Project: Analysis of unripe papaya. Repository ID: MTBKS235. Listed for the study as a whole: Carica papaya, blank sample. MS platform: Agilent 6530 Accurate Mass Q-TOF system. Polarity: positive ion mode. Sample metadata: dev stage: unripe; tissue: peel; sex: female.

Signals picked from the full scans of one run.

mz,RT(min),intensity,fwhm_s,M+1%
282.142,2.34,1.3e3,7,-
175.017,2.34,1.3e3,13,-
175.069,2.34,2.4e3,3,-
136.062,2.34,1.6e3,9,-
246.144,2.34,1.4e3,5,-
146.116,2.34,1.2e3,4,-
216.123,2.35,2.6e3,8,-
263.129,2.35,2.2e3,6,-
99.926,2.35,1.9e3,7,-
176.091,2.35,2.6e3,6,-
158.040,2.35,2.1e3,4,-
231.133,2.35,1.8e3,3,-
100.937,2.35,1.7e3,5,-
124.962,2.36,1.4e3,37,-
130.004,2.37,1.2e3,2,-
114.981,2.37,1.9e3,5,-
266.121,2.37,1.4e3,2,-
263.079,2.37,1.2e3,4,-
193.930,2.39,2.1e3,2,-
189.988,2.40,2.9e3,2,-
130.086,2.40,2.2e3,4,-
154.969,2.40,1.9e3,4,-
203.103,2.40,1.4e3,4,-
100.935,2.40,1.3e3,2,-
250.127,2.41,1.5e3,10,-
148.059,2.41,1.5e3,2,-
73.084,2.41,1.3e3,4,-
183.972,2.41,1.2e3,2,-
243.060,2.42,1.2e3,4,-
111.979,2.43,1.5e3,2,-
130.972,2.43,1.9e3,5,-
148.061,2.43,1.9e3,5,-
130.091,2.44,2.5e3,8,-
188.948,2.44,1.2e3,2,-
106.050,2.44,1.4e3,6,-
243.064,2.45,1.3e3,5,-
694.140,2.45,1.2e3,14,-
167.974,2.45,2.7e3,5,-
230.977,2.46,2.4e3,6,-
189.955,2.46,1.7e3,3,-
261.108,2.46,1.6e3,9,-
100.940,2.46,1.2e3,3,-
233.951,2.47,2.9e3,7,-
243.061,2.47,1.9e3,4,-
319.970,2.47,1.2e3,3,-
210.096,2.47,2.2e3,6,-
154.968,2.47,1.7e3,7,-
270.976,2.47,1.3e3,10,-
263.126,2.48,1.7e3,3,-
130.048,2.48,1.6e3,18,-
232.980,2.48,1.3e3,7,-
246.990,2.48,3.0e3,10,-
116.970,2.48,1.5e3,6,-
169.971,2.48,1.3e3,3,-
266.123,2.49,1.6e3,8,-
502.115,2.49,2.7e3,12,-
183.969,2.49,2.0e3,9,-
130.975,2.50,1.9e3,3,-
167.973,2.51,2.6e3,4,-
204.992,2.51,1.6e3,10,-
230.979,2.52,2.4e3,6,-
295.114,2.52,2.1e3,9,-
227.978,2.52,1.6e3,11,-
281.143,2.52,2.0e3,4,-
146.092,2.52,2.0e3,8,-
142.960,2.52,1.7e3,6,-
294.116,2.52,1.4e3,10,-
263.087,2.53,2.2e3,4,-
286.924,2.53,2.1e3,12,-
263.090,2.54,2.5e3,6,-
159.968,2.54,1.3e3,6,-
126.963,2.54,1.3e3,7,-
193.928,2.55,1.7e3,4,-
189.962,2.55,1.7e3,5,-
247.128,2.55,2.5e3,8,-
131.929,2.58,1.3e3,3,-
231.979,2.58,1.4e3,4,-
246.988,2.59,1.2e3,1,-
121.138,2.59,1.4e3,7,-
263.085,2.60,1.4e3,2,-
139.052,2.60,1.2e3,6,-
109.944,2.61,1.2e3,4,-
139.970,2.62,2.1e3,7,-
193.930,2.62,2.0e3,12,-
124.963,2.62,1.4e3,25,-
189.122,2.62,1.4e3,5,-
186.959,2.62,2.7e3,6,-
154.967,2.62,1.8e3,11,-
142.052,2.62,1.3e3,5,-
114.981,2.62,2.0e3,20,-
112.958,2.63,2.3e3,19,-
116.977,2.63,1.5e3,40,-
122.053,2.64,2.7e3,21,-
77.502,2.64,1.2e3,13,-
159.966,2.64,1.5e3,6,-
142.964,2.66,1.8e3,2,-
159.970,2.66,1.8e3,3,-
102.055,2.67,1.6e3,6,-
131.931,2.68,1.2e3,17,-
129.969,2.69,1.6e3,23,-
